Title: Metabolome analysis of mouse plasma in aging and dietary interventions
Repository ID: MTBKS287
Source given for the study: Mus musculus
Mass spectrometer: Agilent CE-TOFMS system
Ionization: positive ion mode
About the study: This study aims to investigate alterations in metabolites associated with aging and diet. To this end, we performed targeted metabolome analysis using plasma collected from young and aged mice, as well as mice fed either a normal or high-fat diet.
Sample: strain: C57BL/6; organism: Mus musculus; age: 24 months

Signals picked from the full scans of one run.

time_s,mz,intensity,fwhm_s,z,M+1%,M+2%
2235,297.239,2.6e3,9,-,-,-
2236,107.069,3.9e3,11,-,-,-
2237,369.301,4.4e3,57,-,-,-
2237,67.025,3.2e3,5,-,-,-
2239,151.090,4.3e3,65,-,-,-
2240,65.865,1.1e4,7,-,-,-
2241,66.851,3.6e3,8,-,-,-
2244,66.160,1.3e4,15,-,-,-
2245,425.213,6.6e3,42,-,-,-
2245,66.959,3.2e3,7,-,-,-
2246,162.995,3.9e3,6,-,-,-
2246,67.002,3.1e3,4,-,-,-
2247,65.766,1.3e4,10,-,-,-
2247,66.024,8.8e3,9,-,-,-
2247,135.002,6.1e3,41,-,-,-
2247,116.996,5.8e3,6,-,-,-
2247,162.991,5.1e3,29,-,-,-
2249,66.742,3.8e3,5,-,-,-
2249,67.026,3.3e3,8,-,-,-
2249,66.983,3.3e3,6,-,-,-
2249,66.690,4.3e3,5,-,-,-
2251,87.080,2.5e3,26,-,-,-
2253,297.245,2.5e3,12,-,-,-
2254,425.220,6.4e3,6,1,28,-
2255,66.921,3.3e3,5,-,-,-
2255,64.977,2.6e3,5,-,-,-
2256,66.822,3.6e3,6,-,-,-
2257,297.239,2.7e3,24,-,-,-
2259,135.002,6.2e3,9,-,-,-
2259,83.149,2.8e3,25,-,-,-
2260,65.874,1.0e4,5,-,-,-
2260,107.072,3.7e3,47,-,-,-
2262,65.640,1.7e4,7,-,-,-
2263,66.719,3.8e3,4,-,-,-
2263,65.841,1.1e4,5,-,-,-
2263,134.997,4.9e3,23,-,-,-
2263,68.023,3.9e3,6,-,-,-
2263,135.022,2.8e3,5,-,-,-
2264,66.390,6.0e3,7,-,-,-
2264,66.413,5.9e3,4,-,-,-
2264,68.998,5.5e3,141,-,-,-
2265,162.995,3.9e3,9,-,-,-
2266,67.380,2.4e3,6,-,-,-
2269,51.105,2.5e3,34,-,-,-
2270,425.213,6.8e3,22,-,-,-
2270,68.071,2.5e3,5,-,-,-
2271,66.615,4.5e3,7,-,-,-
2271,67.361,2.4e3,9,-,-,-
2274,68.075,2.8e3,8,-,-,-
2274,297.239,2.6e3,3,-,-,-
2276,67.219,2.7e3,4,-,-,-
2276,67.304,2.5e3,9,-,-,-
2277,68.018,4.2e3,29,-,-,-
2277,182.033,3.2e3,14,-,-,-
2279,66.936,3.2e3,4,-,-,-
2280,65.986,8.9e3,5,-,-,-
2281,68.023,3.8e3,5,-,-,-
2281,64.018,4.6e3,202,-,-,-
2281,67.209,2.8e3,7,-,-,-
2283,66.629,4.3e3,5,-,-,-
2283,84.077,2.6e3,168,-,-,-
2283,66.658,4.3e3,7,-,-,-
2284,65.864,1.1e4,7,-,-,-
2284,116.997,5.1e3,7,-,-,-
2284,164.984,2.6e3,33,-,-,-
2285,67.323,2.6e3,9,-,-,-
2287,97.172,3.8e3,23,-,-,-
2290,117.010,3.0e3,21,-,-,-
2290,182.038,2.5e3,5,-,-,-
2291,68.023,4.1e3,5,-,-,-
2291,83.149,2.8e3,8,-,-,-
2292,425.220,6.6e3,9,-,-,-
2292,68.018,3.8e3,5,-,-,-
2294,66.314,6.5e3,9,-,-,-
2295,64.984,2.7e3,4,-,-,-
2295,67.162,4.1e3,6,-,-,-
2295,66.983,3.1e3,8,-,-,-
2297,65.939,9.9e3,7,-,-,-
2297,162.990,4.5e3,37,-,-,-
2297,134.997,6.5e3,13,-,-,-
2297,116.986,5.2e3,29,-,-,-
2301,425.212,6.3e3,8,-,-,-
2302,66.253,7.6e3,7,-,-,-
2302,297.245,2.6e3,30,-,-,-
2303,385.291,2.7e3,19,-,-,-
2303,135.002,5.5e3,12,-,-,-
2303,116.997,5.2e3,10,-,-,-
2303,66.718,4.0e3,5,-,-,-
2303,67.171,3.4e3,5,-,-,-
2304,107.072,4.0e3,25,-,-,-
2305,66.230,8.2e3,5,-,-,-
2305,97.216,2.6e3,5,-,-,-
2305,65.921,9.6e3,5,-,-,-
2305,66.460,5.6e3,5,-,-,-
2307,66.799,3.7e3,7,-,-,-
2307,425.220,7.0e3,35,-,-,-
2309,66.159,1.3e4,7,-,-,-
2311,107.069,4.1e3,5,-,-,-
2313,65.827,1.2e4,9,-,-,-
2313,66.822,3.8e3,4,-,-,-
2313,66.874,3.5e3,7,-,-,-
2313,182.037,2.8e3,6,-,-,-
2313,97.216,2.5e3,9,-,-,-
2313,66.620,4.4e3,5,-,-,-
2313,51.106,2.7e3,77,-,-,-
2315,116.996,5.8e3,4,-,-,-
2315,87.080,2.5e3,19,-,-,-
2316,162.990,4.4e3,8,-,-,-
2316,66.902,3.3e3,4,-,-,-
2317,65.986,8.9e3,9,-,-,-
2317,66.719,4.0e3,4,-,-,-
2318,151.089,3.9e3,13,-,-,-
2320,134.997,5.5e3,15,-,-,-
2320,297.245,2.5e3,20,-,-,-
2322,182.033,3.2e3,29,-,-,-
2322,377.323,3.0e3,5,-,-,-
2323,66.160,1.3e4,9,-,-,-
2323,251.073,3.3e3,1959,-,-,-
2323,116.986,5.1e3,23,-,-,-
2323,67.332,2.5e3,6,-,-,-
2324,66.015,9.0e3,3,-,-,-
2326,311.254,4.6e3,64,-,-,-
2327,66.620,4.5e3,7,-,-,-
2327,117.010,3.0e3,5,-,-,-
2327,66.437,5.5e3,8,-,-,-
2327,162.995,3.5e3,5,-,-,-
2328,97.171,8.2e3,50,-,-,-
2328,83.149,3.1e3,41,-,-,-
2329,66.295,7.6e3,4,-,-,-
2330,66.917,3.3e3,9,-,-,-
2331,64.984,2.7e3,9,-,-,-
2332,197.224,2.7e3,9,-,-,-
2333,162.990,3.8e3,6,-,-,-
2333,67.204,3.0e3,5,-,-,-
2334,66.181,1.3e4,13,-,-,-
2334,425.213,6.3e3,15,1,27,-
2334,66.502,5.2e3,5,-,-,-
2334,68.020,4.1e3,7,-,-,-
2334,66.926,3.2e3,4,-,-,-
2335,151.095,3.4e3,7,-,-,-
2335,65.874,1.1e4,9,-,-,-
2336,66.248,7.7e3,7,-,-,-
2337,66.324,6.6e3,9,-,-,-
2337,64.937,2.5e3,4,-,-,-
2339,167.023,1.9e4,5,-,-,-
2339,107.072,4.3e3,31,-,-,-
2339,297.239,2.4e3,5,-,-,-
2341,65.785,1.3e4,5,-,-,-
2342,67.166,3.4e3,6,-,-,-
2342,68.075,2.7e3,9,-,-,-
2343,116.997,4.6e3,5,-,-,-
2343,67.219,2.8e3,7,-,-,-
2344,135.002,6.7e3,22,-,-,-
2344,162.990,5.2e3,12,-,-,-
2344,165.059,3.9e3,145,-,-,-
2345,151.089,4.1e3,37,-,-,-
2345,84.962,3.1e3,188,-,-,-
2345,297.239,2.7e3,8,-,-,-
2345,182.038,2.6e3,17,-,-,-
2345,297.245,2.6e3,5,-,-,-
2346,66.879,3.6e3,6,-,-,-
2346,67.247,2.8e3,7,-,-,-
2347,65.752,1.4e4,3,-,-,-
2347,66.752,3.9e3,6,-,-,-
2349,107.068,3.9e3,7,-,-,-
2349,66.903,3.6e3,5,-,-,-
2351,87.080,2.5e3,22,-,-,-
2353,311.260,3.8e3,5,-,-,-
2354,66.822,3.7e3,6,-,-,-
2355,385.291,2.7e3,80,-,-,-
2355,66.785,3.7e3,7,-,-,-
2355,165.063,3.5e3,13,-,-,-
2356,66.940,3.3e3,10,-,-,-
2356,67.356,2.5e3,5,-,-,-
2357,67.021,3.1e3,11,-,-,-
2357,83.149,2.8e3,15,-,-,-
2357,97.216,2.5e3,6,-,-,-
2359,66.160,1.3e4,6,-,-,-
2359,425.219,6.2e3,5,-,-,-
2359,97.172,6.1e3,30,-,-,-
2361,116.986,5.1e3,20,-,-,-
2361,117.010,3.0e3,7,-,-,-
2361,87.080,2.6e3,29,-,-,-
2362,65.841,1.1e4,5,-,-,-
2362,68.017,3.9e3,13,-,-,-
2363,107.072,3.9e3,44,-,-,-
2363,183.211,2.6e3,219,-,-,-
2365,425.213,6.5e3,17,-,-,-
2365,65.756,1.4e4,7,-,-,-
2365,66.160,1.3e4,8,-,-,-
2367,135.002,5.4e3,5,-,-,-
2368,162.990,5.1e3,5,-,-,-
2368,165.013,2.5e3,6,-,-,-
2369,66.189,1.2e4,4,-,-,-
2369,66.931,3.3e3,9,-,-,-
2371,65.855,1.1e4,5,-,-,-
2371,67.162,3.4e3,7,-,-,-
2371,83.149,2.9e3,10,-,-,-
2372,66.427,5.6e3,5,-,-,-
2373,66.700,4.4e3,5,-,-,-
2374,151.090,3.9e3,15,-,-,-
2376,93.087,5.2e3,6,-,-,-
2376,135.002,5.1e3,8,-,-,-
2376,116.996,5.0e3,5,-,-,-
2377,107.069,3.6e3,9,-,-,-
2377,83.149,3.5e3,4,-,-,-
2377,297.239,3.1e3,5,-,-,-
2379,65.986,8.9e3,4,-,-,-
2379,66.019,8.7e3,10,-,-,-
2380,66.206,9.2e3,9,-,-,-
2381,151.090,4.0e3,5,-,-,-
2381,66.243,8.0e3,4,-,-,-
2381,377.330,3.7e3,775,-,-,-
2382,66.389,5.9e3,10,-,-,-
2383,65.963,8.9e3,4,-,-,-
2383,51.105,2.5e3,24,-,-,-
2385,66.709,3.9e3,5,-,-,-
2385,68.078,2.7e3,5,-,-,-
2386,66.211,8.3e3,8,-,-,-
2386,153.030,6.0e3,4,-,-,-
2386,160.110,3.0e3,23,-,-,-
2387,93.074,1.2e4,17,-,-,-
2387,61.147,8.1e3,9,-,-,-
2387,135.002,5.0e3,10,-,-,-
2387,64.016,3.2e3,7,-,-,-
2387,67.285,2.7e3,6,-,-,-
2387,62.046,7.9e3,21,-,-,-
2388,65.991,8.8e3,7,-,-,-
2389,182.089,3.7e3,21,-,-,-
2389,195.033,2.5e3,15,-,-,-
2389,66.747,4.0e3,7,-,-,-
2389,177.018,2.8e3,24,-,-,-
2390,153.035,5.5e3,13,-,-,-
2390,195.134,5.2e3,24,-,-,-
2390,385.299,2.5e3,10,-,-,-
2395,93.064,8.3e3,6,-,-,-
2395,93.087,5.4e3,11,-,-,-
2395,107.069,3.5e3,3,-,-,-
2397,66.160,1.2e4,13,-,-,-
2399,425.213,6.3e3,18,-,-,-
2399,67.257,2.7e3,9,-,-,-
2399,134.997,4.7e3,4,-,-,-
2399,66.935,3.2e3,5,-,-,-
2400,66.230,7.7e3,3,-,-,-
2402,117.010,2.7e3,13,-,-,-
2403,97.171,4.0e3,50,-,-,-
2403,182.033,2.8e3,17,-,-,-
2405,162.991,3.8e3,5,-,-,-
2407,425.220,6.3e3,8,-,-,-
2407,116.986,4.7e3,3,-,-,-
2407,66.413,6.0e3,5,-,-,-
2408,107.072,3.7e3,21,-,-,-
2409,68.998,5.2e3,71,-,-,-
2409,68.021,3.9e3,19,-,-,-
2410,67.181,3.3e3,5,-,-,-
2411,133.035,9.1e3,657,1,19,-
2411,135.002,8.4e3,35,-,-,-
2411,425.213,6.6e3,6,-,-,-
2411,162.991,6.1e3,12,1,20,-
2411,84.962,4.3e3,13,-,-,-
2411,66.992,3.2e3,9,-,-,-
2411,179.027,2.6e3,93,-,-,-
2411,151.045,9.3e3,1417,1,17,-
2411,165.059,3.8e3,66,-,-,-
2415,65.977,8.8e3,6,-,-,-
2415,117.009,2.7e3,3,-,-,-
2416,425.220,6.7e3,4,-,-,-
2416,66.446,5.5e3,9,-,-,-
2417,67.209,3.1e3,5,-,-,-
2417,297.239,3.1e3,5,-,-,-
2417,64.980,2.6e3,11,-,-,-
2417,116.996,5.4e3,7,-,-,-
2418,65.968,9.1e3,5,-,-,-
2418,66.024,8.8e3,6,-,-,-
2419,107.069,3.8e3,7,-,-,-
2419,68.018,4.1e3,13,-,-,-
2421,51.105,2.7e3,43,-,-,-
2422,66.404,5.9e3,4,-,-,-
2423,182.038,2.6e3,8,-,-,-
2424,87.080,2.7e3,39,-,-,-
2425,116.986,4.3e3,19,-,-,-
2425,66.160,1.3e4,14,-,-,-
2426,425.220,6.6e3,9,-,-,-
2427,66.024,8.5e3,9,-,-,-
2427,68.072,2.7e3,7,-,-,-
2427,68.022,4.1e3,6,-,-,-
2428,425.213,6.8e3,13,-,-,-
2429,66.973,3.1e3,8,-,-,-
2430,67.242,2.7e3,6,-,-,-
2431,162.991,3.9e3,9,-,-,-
2431,68.017,3.6e3,5,-,-,-
2431,197.229,2.4e3,43,-,-,-
2431,153.030,7.1e3,96,-,-,-
2432,66.389,6.2e3,7,-,-,-
2435,87.077,2.6e3,6,-,-,-
2435,457.353,3.3e3,216,-,-,-
2436,68.022,3.8e3,9,-,-,-
2437,297.239,2.7e3,5,-,-,-
2440,66.907,3.2e3,7,-,-,-
2440,66.964,3.1e3,7,-,-,-
2441,182.033,3.3e3,43,-,-,-
2441,67.285,2.6e3,5,-,-,-
2442,135.001,5.6e3,4,-,-,-
2442,64.980,2.6e3,7,-,-,-
2444,425.213,6.8e3,10,-,-,-
2444,68.067,2.6e3,6,-,-,-
2446,97.172,5.8e3,12,-,-,-
2446,83.149,3.0e3,22,-,-,-
2447,134.997,4.5e3,9,-,-,-
2448,66.315,6.6e3,5,-,-,-
2448,66.549,4.7e3,8,-,-,-
2448,66.724,4.2e3,4,-,-,-
2448,385.291,2.6e3,70,-,-,-
2449,162.991,5.0e3,25,-,-,-
2449,66.531,4.9e3,7,-,-,-
2449,93.092,4.8e3,81,-,-,-
2449,97.216,2.6e3,5,-,-,-
2449,67.247,2.8e3,7,-,-,-
2450,66.371,6.3e3,4,-,-,-
2451,65.798,1.3e4,9,-,-,-
2452,66.024,8.6e3,10,-,-,-
2453,68.071,2.5e3,5,-,-,-
2455,97.171,4.0e3,7,-,-,-
2455,425.220,6.7e3,7,1,28,-
2455,67.228,2.9e3,6,-,-,-
2457,65.691,1.5e4,5,-,-,-
2457,66.028,8.6e3,5,-,-,-
2457,68.018,4.0e3,18,-,-,-
2458,135.002,5.6e3,11,-,-,-
2458,66.587,4.5e3,5,-,-,-
2459,66.752,3.8e3,5,-,-,-
2459,66.230,8.1e3,5,-,-,-
2460,66.296,6.9e3,5,-,-,-
2461,51.106,2.6e3,37,-,-,-
2463,66.160,1.3e4,4,-,-,-
2463,425.213,6.6e3,5,-,-,-
2463,297.239,2.6e3,15,-,-,-
2464,68.024,4.1e3,15,-,-,-
2464,87.080,2.6e3,27,-,-,-
2467,182.033,2.8e3,32,-,-,-
2467,67.398,2.5e3,6,-,-,-
2468,97.172,5.4e3,52,-,-,-
2468,97.203,3.3e3,5,-,-,-
2469,83.149,2.9e3,15,-,-,-
2470,68.019,3.8e3,8,-,-,-
2471,66.596,4.6e3,7,-,-,-
2471,66.926,3.3e3,5,-,-,-
2471,66.347,6.6e3,5,-,-,-
2474,66.029,8.5e3,7,-,-,-
2474,197.229,2.5e3,5,-,-,-
2475,425.220,6.8e3,5,-,-,-
2475,297.245,2.5e3,13,-,-,-
2476,68.998,5.3e3,35,-,-,-
2477,116.986,4.8e3,27,-,-,-
2478,65.673,1.7e4,12,-,-,-
2479,64.018,4.3e3,97,-,-,-
2479,134.997,5.7e3,19,-,-,-
2479,68.022,3.9e3,19,-,-,-
2480,66.446,5.4e3,6,-,-,-
2482,67.025,3.1e3,7,-,-,-
2483,67.323,2.5e3,5,-,-,-
2483,87.080,2.5e3,55,-,-,-
2484,66.253,7.6e3,5,-,-,-
2484,68.017,3.9e3,9,-,-,-
2484,165.063,3.1e3,7,-,-,-
2485,117.009,2.7e3,9,-,-,-
2485,457.353,3.0e3,39,-,-,-
2486,182.038,2.5e3,15,-,-,-
2487,151.089,4.1e3,79,-,-,-
2487,134.997,4.0e3,10,-,-,-
2488,66.181,1.3e4,7,-,-,-
2488,162.991,2.7e3,7,-,-,-
2489,66.681,4.2e3,6,-,-,-
2489,65.860,1.1e4,7,-,-,-
2491,66.230,8.0e3,10,-,-,-
2491,67.314,2.6e3,8,-,-,-
2491,66.789,3.8e3,5,-,-,-
2493,177.011,1.3e4,6,-,-,-
2493,163.020,4.6e3,11,-,-,-
2493,161.031,4.0e3,9,-,-,-
2493,66.917,3.1e3,6,-,-,-
2493,269.058,1.5e4,6,1,9,-
2493,112.027,1.3e4,7,-,-,-
2493,195.038,1.1e4,5,-,-,-
2494,253.078,5.6e3,10,-,-,-
2494,179.074,5.4e3,13,-,-,-
2494,64.951,2.5e3,8,-,-,-
2495,179.079,4.6e3,8,-,-,-
2495,66.625,4.5e3,5,-,-,-
2495,66.780,3.6e3,5,-,-,-
2497,67.021,3.2e3,5,-,-,-
2497,65.958,9.1e3,7,-,-,-
2497,51.106,2.6e3,12,-,-,-
2499,214.102,3.0e3,9,-,-,-
2499,66.019,8.4e3,5,-,-,-
2499,171.090,2.8e3,12,-,-,-
2501,644.012,9.2e3,51,-,-,-
2501,151.095,4.4e3,25,-,-,-
2501,66.615,4.3e3,5,-,-,-
2501,151.067,3.9e3,20,-,-,-
